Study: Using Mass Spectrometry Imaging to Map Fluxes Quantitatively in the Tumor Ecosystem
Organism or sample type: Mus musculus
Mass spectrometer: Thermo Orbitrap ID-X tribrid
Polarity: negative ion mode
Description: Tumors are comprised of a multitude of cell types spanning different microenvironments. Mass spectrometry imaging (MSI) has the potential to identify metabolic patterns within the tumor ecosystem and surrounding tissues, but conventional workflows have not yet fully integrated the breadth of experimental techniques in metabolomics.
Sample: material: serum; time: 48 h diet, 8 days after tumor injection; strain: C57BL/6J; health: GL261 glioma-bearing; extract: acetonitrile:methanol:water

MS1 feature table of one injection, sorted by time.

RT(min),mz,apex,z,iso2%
14.20,238.859,7.5e3,-,-
14.20,116.962,6.8e3,-,-
14.20,204.915,6.4e3,-,-
14.20,320.845,5.7e3,-,-
14.20,412.800,5.5e3,-,-
14.20,154.915,5.5e3,-,-
14.20,214.912,4.9e3,-,-
14.20,160.954,4.2e3,-,-
14.20,398.792,4.0e3,-,-
14.20,194.909,3.7e3,-,-
14.20,100.964,3.6e3,-,-
14.20,336.818,3.5e3,-,-
14.20,494.746,3.5e3,-,-
14.20,212.919,3.5e3,-,-
14.23,290.861,1.6e4,-,-
14.23,250.868,1.4e4,-,-
14.23,272.892,1.3e4,-,-
14.23,306.835,8.9e3,-,-
14.23,214.910,8.4e3,-,-
14.23,312.869,7.2e3,-,-
14.23,292.827,6.2e3,-,-
14.23,158.970,5.6e3,-,-
14.23,388.781,4.1e3,-,-
14.23,374.774,4.0e3,-,-
14.23,200.903,3.9e3,-,-
14.23,350.825,3.6e3,-,-
14.23,428.774,3.6e3,-,-
14.23,334.854,3.1e3,-,-
14.23,144.954,3.0e3,-,-
14.23,334.850,3.0e3,-,-
14.27,426.833,1.0e4,-,-
14.27,372.807,8.1e3,-,-
14.27,464.789,8.1e3,-,-
14.27,156.942,6.0e3,-,-
14.27,92.022,4.5e3,-,-
14.27,255.225,3.9e3,-,-
14.27,114.981,3.5e3,-,-
14.27,502.745,3.5e3,-,-
14.27,212.918,3.0e3,-,-
14.31,174.962,1.6e4,-,-
14.31,272.894,7.0e3,-,-
14.31,486.771,7.0e3,-,-
14.31,94.990,5.5e3,-,-
14.31,327.842,3.9e3,-,-
14.31,700.691,3.7e3,-,-
14.35,448.815,1.2e4,-,-
14.35,470.797,5.0e3,-,-
14.35,662.736,3.6e3,-,-
14.35,450.791,3.1e3,-,-
14.35,640.753,3.0e3,-,-
14.35,684.718,2.9e3,-,-
14.39,94.993,8.4e4,-,-
14.39,410.859,1.7e4,-,-
14.39,388.877,1.6e4,-,-
14.39,91.031,8.0e3,-,-
14.39,135.972,5.3e3,-,-
14.39,412.835,4.8e3,-,-
14.39,624.779,4.8e3,-,-
14.39,668.744,4.1e3,-,-
14.39,602.798,4.1e3,-,-
14.39,646.762,3.9e3,-,-
14.39,456.800,3.1e3,-,-
14.39,294.873,3.1e3,-,-
14.42,432.841,1.4e4,-,-
14.42,586.823,1.2e4,-,-
14.42,116.072,1.0e4,-,-
14.42,564.842,9.4e3,-,-
14.42,608.805,6.7e3,-,-
14.42,434.817,6.5e3,-,-
14.42,317.860,5.4e3,-,-
14.42,630.788,4.6e3,-,-
14.46,212.914,1.9e4,-,-
14.46,118.993,7.5e3,-,-
14.46,454.823,3.6e3,-,-
14.46,652.770,3.3e3,-,-
14.54,94.993,8.8e4,-,-
14.54,549.852,3.9e3,-,-
14.57,234.936,1.3e5,-,-
14.57,174.961,2.4e4,-,-
14.57,560.843,4.8e3,-,-
14.57,156.953,4.4e3,-,-
14.57,138.935,4.2e3,-,-
14.61,174.961,2.5e4,-,-
14.61,80.965,8.7e3,-,-
14.61,92.036,3.6e3,-,-
14.61,307.890,3.4e3,-,-
14.61,636.796,2.9e3,-,-
14.65,101.025,8.8e3,-,-
14.65,327.842,4.9e3,-,-
14.65,317.863,4.4e3,-,-
14.65,438.849,3.5e3,-,-
14.69,94.993,8.8e4,-,-
14.69,125.900,1.0e4,-,-
14.73,327.840,5.9e3,-,-
14.73,258.915,5.0e3,-,-
14.73,494.845,4.2e3,-,-
14.76,94.993,9.5e4,-,-
14.80,93.002,1.3e5,-,-
14.80,86.975,1.4e4,-,-
14.80,549.854,8.7e3,-,-
14.80,256.920,7.7e3,-,-
14.84,174.962,2.2e4,-,-
14.84,572.826,1.3e4,-,-
14.84,594.808,8.5e3,-,-
14.84,157.949,7.1e3,-,-
14.84,174.951,5.6e3,-,-
14.84,156.941,4.1e3,-,-
14.84,332.340,3.5e3,-,-
14.88,166.055,1.0e4,-,-
14.88,129.057,5.2e3,-,-
14.88,135.972,4.6e3,-,-
14.88,736.809,3.3e3,-,-
14.92,174.961,2.5e4,-,-
14.92,647.840,3.6e3,-,-
14.92,649.812,3.2e3,-,-
14.95,80.965,1.1e4,-,-
14.95,571.835,5.3e3,-,-
14.95,88.041,3.7e3,-,-
14.95,556.853,3.0e3,-,-
14.95,482.851,3.0e3,-,-
14.99,91.031,8.4e3,-,-
14.99,332.337,3.4e3,-,-
14.99,96.970,3.1e3,-,-
15.03,107.935,7.0e3,-,-
15.03,648.825,5.3e3,-,-
15.03,255.226,4.7e3,-,-
15.07,484.843,3.2e3,-,-
15.07,374.867,3.0e3,-,-
15.07,670.808,3.0e3,-,-
15.18,92.035,1.4e5,-,-
15.18,80.965,1.1e4,-,-
15.18,93.010,4.8e3,-,-
15.18,135.046,4.3e3,-,-
15.18,171.140,4.0e3,-,-
15.22,560.845,9.0e3,-,-
15.22,279.235,5.3e3,-,-
15.22,473.852,4.0e3,-,-
15.26,342.316,6.8e3,-,-
15.26,726.808,5.6e3,-,-
15.26,157.951,4.1e3,-,-
15.26,472.857,3.8e3,-,-
15.29,118.993,9.2e3,-,-
15.29,156.951,7.2e3,-,-
15.33,748.790,6.6e3,-,-
15.41,255.226,4.3e3,-,-
15.41,171.140,3.2e3,-,-
15.45,91.031,7.5e3,-,-
15.48,272.924,2.6e4,-,-
15.48,174.961,2.5e4,-,-
15.48,550.844,1.3e4,-,-
15.48,92.022,3.9e3,-,-
15.52,93.002,1.3e5,-,-
15.52,274.882,6.9e3,-,-
15.60,374.880,5.8e4,-,-
15.60,174.961,2.8e4,-,-
15.60,135.046,5.0e3,-,-
15.63,352.925,4.5e3,-,-
15.67,92.035,1.4e5,-,-
15.67,80.965,1.0e4,-,-
15.67,91.031,6.9e3,-,-
15.67,326.845,3.3e3,2,-
15.67,537.876,3.0e3,-,-
15.71,550.831,4.2e3,-,-
15.71,350.933,3.0e3,-,-
15.75,724.832,9.0e3,-,-
15.78,526.886,5.1e4,-,-
15.78,538.864,3.8e3,-,-
15.82,549.855,7.3e3,-,-
15.86,473.853,3.4e3,-,-
